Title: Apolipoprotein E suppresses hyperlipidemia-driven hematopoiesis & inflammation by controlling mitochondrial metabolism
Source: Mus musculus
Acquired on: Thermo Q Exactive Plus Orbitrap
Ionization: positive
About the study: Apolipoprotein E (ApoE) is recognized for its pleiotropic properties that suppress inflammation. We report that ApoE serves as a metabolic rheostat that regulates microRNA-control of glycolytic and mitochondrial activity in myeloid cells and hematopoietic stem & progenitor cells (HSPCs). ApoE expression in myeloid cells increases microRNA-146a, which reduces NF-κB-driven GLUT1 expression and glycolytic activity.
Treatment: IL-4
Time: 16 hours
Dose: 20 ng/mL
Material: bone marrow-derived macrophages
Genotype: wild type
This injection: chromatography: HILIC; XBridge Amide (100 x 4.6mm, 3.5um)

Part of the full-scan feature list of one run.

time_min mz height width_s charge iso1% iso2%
9.53 266.9555 3.9e5 16 - - -
9.53 682.0196 3.8e5 80 - - -
9.53 846.0259 3.6e5 55 - - -
9.53 680.5151 3.1e5 55 - - -
9.53 104.4927 2.3e5 29 - - -
9.56 146.0126 5.3e5 31 - - -
9.59 417.9784 2.0e5 20 - - -
9.59 76.4793 1.6e5 18 - - -
9.62 769.0007 6.0e5 34 - - -
9.62 772.9952 3.7e5 31 - - -
9.62 186.9732 2.6e5 42 - - -
9.64 785.5139 5.0e5 16 - - -
9.64 851.0027 4.6e5 54 - - -
9.64 148.0231 4.3e5 101 - - -
9.64 649.9913 3.3e5 47 - - -
9.67 269.1601 3.9e5 15 - - -
9.67 269.0263 3.5e5 28 - - -
9.67 75.5558 2.3e5 42 - - -
9.70 646.0088 1.5e6 16 - - -
9.70 514.9675 7.4e5 39 - - -
9.70 268.8334 6.5e5 15 - - -
9.70 64.0355 6.1e5 15 - - -
9.70 146.0128 6.0e5 28 - - -
9.70 826.5152 5.7e5 15 2 51 -
9.70 105.0299 3.3e5 81 - - -
9.70 565.0085 3.2e5 11 - - -
9.70 483.0064 2.9e5 13 - - -
9.70 236.9978 2.3e5 11 - - -
9.72 110.0270 1.4e6 18 - - -
9.72 810.0110 1.1e6 20 - - -
9.72 652.5245 9.2e5 23 2 40 -
9.72 703.5112 6.9e5 10 - - -
9.72 105.0331 6.8e5 47 - - -
9.72 694.0259 5.0e5 13 - - -
9.72 621.5086 4.6e5 10 - - -
9.72 744.5128 4.1e5 13 2 76 -
9.72 271.0668 3.3e5 20 - - -
9.72 188.1923 3.3e5 18 - - -
9.72 105.4956 2.4e5 11 - - -
9.72 237.9901 2.4e5 15 - - -
9.72 104.4929 2.3e5 16 - - -
9.72 62.4864 1.6e5 68 - - -
9.75 858.0300 4.3e5 10 - - -
9.75 867.5162 3.6e5 15 - - -
9.78 728.0110 1.3e6 16 - - -
9.78 734.5277 1.1e6 18 - - -
9.78 775.5280 1.0e6 20 - - -
9.78 660.0503 6.2e5 8 - - -
9.78 817.0319 5.2e5 16 - - -
9.78 735.0275 4.4e5 13 - - -
9.78 195.0176 4.4e5 15 - - -
9.78 319.0002 4.0e5 11 - - -
9.78 155.9868 4.0e5 11 - - -
9.78 837.5400 4.0e5 15 - - -
9.78 662.5103 3.8e5 20 - - -
9.78 892.0114 3.2e5 20 - - -
9.78 722.5001 3.2e5 13 - - -
9.78 319.9932 2.6e5 11 - - -
9.78 187.2627 2.6e5 18 - - -
9.78 295.1245 2.6e5 11 - - -
9.78 176.0296 2.4e5 33 - - -
9.78 759.0264 2.4e5 11 - - -
9.81 872.0435 1.5e6 18 - - -
9.81 496.0450 1.4e6 8 - - -
9.81 816.5301 1.2e6 18 - - -
9.81 693.5252 1.1e6 16 - - -
9.81 578.0475 1.1e6 7 - - -
9.81 288.0749 1.0e6 8 - - -
9.81 857.5312 9.5e5 13 - - -
9.81 105.0388 8.8e5 47 - - -
9.81 611.5224 6.5e5 16 - - -
9.81 755.5360 5.2e5 13 - - -
9.81 776.0280 4.7e5 16 - - -
9.81 313.9991 4.3e5 16 - - -
9.81 64.0213 4.1e5 18 - - -
9.81 203.9729 4.1e5 65 - - -
9.81 491.0573 4.0e5 10 - - -
9.81 347.0238 3.7e5 15 - - -
9.81 570.5223 3.6e5 8 - - -
9.81 287.0706 3.5e5 10 - - -
9.81 450.9769 3.5e5 44 - - -
9.81 409.0540 2.9e5 13 - - -
9.81 396.0019 2.1e5 8 - - -
9.83 750.0604 1.2e6 13 - - -
9.83 175.0453 9.7e5 16 - - -
9.83 832.0631 6.5e5 15 - - -
9.83 348.1004 5.9e5 11 - - -
9.83 217.0672 4.3e5 16 - - -
9.83 591.5326 3.5e5 10 - - -
9.83 155.0557 2.5e5 13 - - -
9.83 236.0619 2.4e5 18 - - -
9.83 171.1491 1.9e5 31 - - -
9.86 586.0557 1.6e6 18 1 17 -
9.86 668.0582 1.3e6 18 1 18 -
9.86 714.5359 6.9e5 13 - - -
9.86 192.0146 6.6e5 18 - - -
9.86 104.9805 6.1e5 28 - - -
9.86 104.9984 5.8e5 46 - - -
9.86 149.9928 5.5e5 10 - - -
9.86 268.8298 5.1e5 15 - - -
9.86 673.5347 4.7e5 13 - - -
9.86 327.0516 4.7e5 11 - - -
9.86 369.0731 4.2e5 10 - - -
9.86 844.5222 3.8e5 21 - - -
9.86 282.0718 3.6e5 13 - - -
9.86 195.0852 3.5e5 13 - - -
9.86 482.0709 3.4e5 15 - - -
9.86 681.4988 3.3e5 18 - - -
9.86 690.9932 2.8e5 16 - - -
9.86 177.0746 2.7e5 13 - - -
9.86 686.9998 2.0e5 10 - - -
9.86 152.0222 1.9e5 11 - - -
9.89 74.0601 1.3e6 18 - - -
9.89 114.0662 7.5e5 8 - - -
9.89 873.0444 4.4e5 18 - - -
9.89 268.9630 2.3e5 16 - - -
9.89 64.0021 1.4e5 10 - - -
9.91 133.0802 5.8e5 15 - - -
9.91 531.9852 4.3e5 47 - - -
9.91 105.0046 4.3e5 33 - - -
9.91 430.1038 3.9e5 16 - - -
9.91 796.5378 3.5e5 15 - - -
9.91 172.0308 3.2e5 18 - - -
9.91 351.0808 2.2e5 10 - - -
9.91 205.0557 2.1e5 11 - - -
9.91 318.0650 2.1e5 11 - - -
9.94 656.0471 1.5e6 13 - - -
9.94 738.0495 1.4e6 10 - - -
9.94 120.0656 1.3e6 11 - - -
9.94 820.0523 9.6e5 13 - - -
9.94 790.5330 5.8e5 13 - - -
9.94 449.9820 5.4e5 42 - - -
9.94 81.9878 4.7e5 59 - - -
9.94 708.5308 4.3e5 16 - - -
9.94 831.5339 4.0e5 20 - - -
9.94 91.0584 2.6e5 15 - - -
9.94 131.0817 1.8e5 18 - - -
9.94 186.9260 1.7e5 23 - - -
9.97 858.9908 6.5e5 52 - - -
9.97 749.5313 4.5e5 8 - - -
9.97 626.5281 3.5e5 10 - - -
9.97 207.1595 2.3e5 13 - - -
10.02 392.0274 2.5e5 11 - - -
10.02 872.9944 2.3e5 26 - - -
10.02 89.9679 1.7e5 15 - - -
10.05 104.9960 1.6e6 130 - - -
10.05 433.0353 1.1e6 122 - - -
10.05 268.8323 7.2e5 47 3 82 -
10.05 130.0864 1.6e5 16 - - -
10.08 268.9790 1.6e6 173 - - -
10.08 776.9888 9.0e5 46 - - -
10.08 64.0132 8.3e5 11 - - -
10.08 350.9724 6.0e5 171 - - -
10.08 204.9676 5.8e5 46 - - -
10.08 87.7490 5.3e5 156 - - -
10.08 146.0249 5.0e5 21 - - -
10.08 368.9731 4.4e5 31 - - -
10.08 831.9934 4.0e5 7 - - -
10.08 532.9804 3.1e5 20 - - -
10.08 146.9803 2.5e5 21 - - -
10.08 351.0716 2.4e5 16 - - -
10.08 75.5560 2.0e5 69 - - -
10.08 63.9622 1.7e5 11 - - -
10.08 84.6667 1.5e5 15 - - -
10.08 80.9931 1.3e5 13 - - -
10.10 104.9875 1.2e6 16 - - -
10.10 667.4874 1.0e6 16 - - -
10.10 187.0928 7.5e5 34 - - -
10.10 64.0355 5.8e5 20 - - -
10.10 738.9688 5.4e5 13 - - -
10.10 260.9283 4.3e5 44 - - -
10.10 327.9603 3.8e5 31 - - -
10.10 128.7505 3.1e5 168 - - -
10.10 679.0710 3.1e5 15 - - -
10.10 122.9644 2.8e5 55 - - -
10.10 136.0619 1.7e5 16 - - -
10.13 694.9860 1.2e6 46 - - -
10.13 186.9662 6.1e5 24 - - -
10.13 326.0308 2.6e5 8 - - -
10.16 286.9703 8.6e5 49 - - -
10.16 140.0431 6.6e5 16 - - -
10.16 269.0506 5.5e5 37 - - -
10.16 162.0250 5.0e5 15 - - -
10.16 187.0263 4.8e5 23 - - -
10.16 118.0611 4.3e5 11 - - -
10.16 108.2497 4.0e5 171 - - -
10.16 332.0952 3.9e5 10 - - -
10.16 268.9525 3.5e5 16 - - -
10.16 188.0030 3.3e5 21 - - -
10.16 244.0527 2.8e5 28 - - -
10.16 96.9217 1.8e5 21 - - -
10.19 268.9487 6.2e5 47 - - -
10.19 354.0770 5.7e5 10 - - -
10.19 146.0251 4.9e5 11 - - -
10.19 850.5226 4.2e5 11 - - -
10.19 737.9734 3.3e5 10 - - -
10.19 350.7553 3.2e5 125 - - -
10.19 544.9847 3.1e5 13 - - -
10.19 381.0123 2.9e5 51 - - -
10.19 129.0659 2.9e5 11 - - -
